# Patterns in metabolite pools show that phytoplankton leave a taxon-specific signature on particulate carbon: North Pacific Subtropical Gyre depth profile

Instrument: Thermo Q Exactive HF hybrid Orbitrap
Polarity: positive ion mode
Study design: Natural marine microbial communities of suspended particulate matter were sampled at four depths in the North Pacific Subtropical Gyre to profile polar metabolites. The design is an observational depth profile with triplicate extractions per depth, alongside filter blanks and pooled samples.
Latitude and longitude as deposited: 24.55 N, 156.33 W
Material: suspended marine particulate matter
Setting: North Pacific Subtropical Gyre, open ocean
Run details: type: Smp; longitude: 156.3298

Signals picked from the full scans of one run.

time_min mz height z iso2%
0.02 142.004 3.1e5 - -
0.02 208.043 2.0e5 - -
0.02 118.069 1.7e5 - -
0.02 159.027 1.7e5 - -
0.02 159.024 7.5e4 - -
0.02 150.045 7.4e4 - -
0.02 299.079 3.2e5 - -
0.02 187.126 2.9e5 - -
0.02 207.032 2.2e5 - -
0.02 255.232 1.2e5 - -
0.02 217.097 9.1e4 - -
0.02 165.094 5.8e4 - -
0.03 299.062 2.3e5 - -
0.03 214.053 1.1e5 - -
0.03 213.160 9.2e4 - -
0.03 148.039 7.8e4 - -
0.03 214.253 7.6e4 - -
0.03 208.032 5.2e4 - -
0.03 119.086 3.4e5 - -
0.03 170.096 3.1e5 - -
0.03 228.105 1.2e5 - -
0.04 207.032 2.3e5 - -
0.04 142.996 2.1e5 - -
0.04 97.102 1.8e5 - -
0.04 125.024 1.1e5 - -
0.04 515.413 6.9e4 - -
0.04 300.079 6.3e4 - -
0.04 163.075 6.1e4 - -
0.04 161.132 5.8e4 - -
0.04 213.798 5.5e4 - -
0.04 135.044 5.1e4 - -
0.04 298.082 4.5e5 - -
0.04 159.138 2.6e5 - -
0.04 121.101 2.3e5 - -
0.04 519.139 1.1e5 1 -
0.04 214.126 7.1e4 - -
0.04 193.126 6.9e4 - -
0.04 213.221 5.2e4 - -
0.05 137.133 1.5e5 - -
0.05 186.022 1.3e5 - -
0.05 135.117 1.3e5 - -
0.05 255.268 1.3e5 - -
0.05 163.112 1.2e5 - -
0.05 219.174 7.7e4 - -
0.05 117.070 7.1e4 - -
0.05 214.031 6.0e4 - -
0.05 115.073 6.0e4 - -
0.05 151.112 5.3e4 - -
0.05 164.100 5.2e4 - -
0.05 149.045 6.8e5 - -
0.05 214.115 3.2e5 - -
0.05 103.076 2.6e5 1 71
0.05 121.065 2.2e5 - -
0.05 117.091 2.1e5 - -
0.05 208.043 2.0e5 - -
0.05 107.086 1.7e5 - -
0.05 213.282 1.7e5 - -
0.05 135.081 1.6e5 - -
0.05 214.901 1.6e5 - -
0.05 298.086 1.4e5 - -
0.05 143.143 1.1e5 - -
0.05 145.122 8.1e4 - -
0.05 201.185 7.7e4 - -
0.05 147.066 6.4e4 - -
0.05 133.101 5.9e4 - -
0.05 133.065 5.4e4 - -
0.06 283.263 1.4e5 - -
0.06 121.029 1.0e5 - -
0.06 267.268 1.1e5 - -
0.06 214.047 5.1e4 - -
0.07 125.071 7.2e5 - -
0.07 202.109 3.4e5 - -
0.07 167.093 3.0e5 - -
0.07 166.098 1.9e5 - -
0.07 137.095 1.5e5 - -
0.07 214.131 6.4e4 - -
0.07 220.119 5.5e4 - -
0.07 214.055 9.2e4 - -
0.09 139.988 7.2e5 - -
0.09 156.991 6.2e5 - -
0.09 141.983 2.8e5 - -
0.09 169.108 2.2e5 - -
0.09 158.986 2.2e5 - -
0.09 184.043 2.2e5 - -
0.09 148.087 1.5e5 - -
0.09 153.114 1.3e5 - -
0.09 135.067 9.7e4 - -
0.09 141.102 9.1e4 - -
0.09 165.077 6.9e4 - -
0.09 193.109 6.8e4 - -
0.09 150.066 5.5e4 - -
0.09 109.076 7.2e5 - -
0.09 197.103 6.8e5 - -
0.09 122.072 6.7e5 - -
0.09 125.082 6.0e5 - -
0.09 138.066 4.8e5 - -
0.09 111.056 3.6e5 - -
0.09 110.072 3.2e5 - -
0.09 136.087 2.5e5 - -
0.09 151.098 2.4e5 - -
0.09 182.136 2.2e5 - -
0.09 148.977 2.2e5 - -
0.09 176.972 2.2e5 - -
0.09 154.098 2.1e5 - -
0.09 195.994 1.8e5 - -
0.09 152.082 1.7e5 - -
0.09 168.113 1.6e5 - -
0.09 141.066 1.6e5 - -
0.09 163.098 1.5e5 - -
0.09 153.077 1.3e5 - -
0.09 97.040 1.3e5 - -
0.09 168.077 1.2e5 - -
0.09 184.540 1.0e5 - -
0.09 134.071 9.6e4 - -
0.09 143.045 9.5e4 - -
0.09 112.040 7.7e4 - -
0.09 125.964 7.5e4 - -
0.09 177.114 6.7e4 - -
0.09 354.033 6.3e4 - -
0.09 155.975 6.0e4 - -
0.09 139.062 5.9e4 - -
0.09 242.048 5.6e4 - -
0.09 129.979 5.6e4 - -
0.09 164.082 5.6e4 - -
0.10 226.053 5.3e5 - -
0.10 169.977 3.6e5 - -
0.10 165.983 2.1e5 - -
0.10 200.972 2.0e5 - -
0.10 101.035 1.7e5 - -
0.10 236.072 1.4e5 - -
0.10 224.037 1.0e5 - -
0.10 141.077 5.7e4 - -
0.10 231.088 5.3e4 - -
0.10 98.985 9.6e4 - -
0.11 144.077 1.9e5 - -
0.11 227.983 7.3e4 - -
0.11 97.077 6.7e5 1 -
0.11 146.093 1.1e5 - -
0.11 161.092 7.7e4 - -
0.11 108.056 6.0e4 - -
0.12 127.087 5.2e5 - -
0.12 144.113 3.2e5 - -
0.12 172.108 2.9e5 - -
0.12 183.124 1.5e5 - -
0.12 142.061 1.2e5 - -
0.12 176.103 7.8e4 - -
0.12 172.072 7.2e4 - -
0.12 171.101 6.9e4 - -
0.12 182.093 6.8e4 - -
0.12 163.071 1.6e5 - -
0.12 141.085 8.0e4 - -
0.12 189.135 6.2e4 - -
0.12 137.107 5.6e4 - -
0.13 174.954 1.7e5 - -
0.13 149.092 1.1e5 - -
0.13 169.141 8.3e4 - -
0.14 115.076 6.3e5 1 5
0.14 221.154 7.2e4 - -
0.15 216.096 2.6e5 - -
0.15 108.045 7.7e4 - -
0.15 135.044 6.0e4 - -
0.15 129.091 4.5e5 - -
0.15 111.081 3.2e5 - -
0.15 142.159 9.5e4 - -
0.15 183.081 6.8e4 - -
0.16 100.040 5.0e5 - -
0.16 97.065 4.4e5 - -
0.16 125.096 4.1e5 - -
0.16 153.128 1.4e5 - -
0.16 95.019 1.0e5 - -
0.16 186.124 5.9e4 - -
0.16 151.112 1.2e5 - -
0.17 143.107 4.7e5 - -
0.17 93.022 2.6e5 - -
0.17 137.060 1.0e5 - -
0.17 147.080 5.0e4 - -
0.17 153.055 5.0e4 - -
0.17 116.107 2.8e5 - -
0.17 123.117 1.4e5 - -
0.17 133.065 8.1e4 - -
0.17 97.102 6.1e4 - -
0.18 94.066 6.7e5 - -
0.18 145.122 8.3e4 - -
0.19 95.086 3.4e5 - -
0.19 127.112 3.1e5 - -
0.19 109.065 9.4e4 - -
0.19 143.070 9.2e4 - -
0.19 183.989 7.6e4 - -
0.19 177.087 7.4e4 - -
0.19 162.087 5.9e4 - -
0.19 112.087 3.2e5 - -
0.19 139.112 2.6e5 - -
0.19 107.086 1.9e5 - -
0.19 125.060 1.1e5 - -
0.19 161.117 9.5e4 - -
0.19 214.115 8.1e4 - -
0.19 137.133 6.2e4 - -
0.20 100.113 3.8e5 - -
0.20 145.061 2.5e5 - -
0.20 127.076 2.4e5 - -
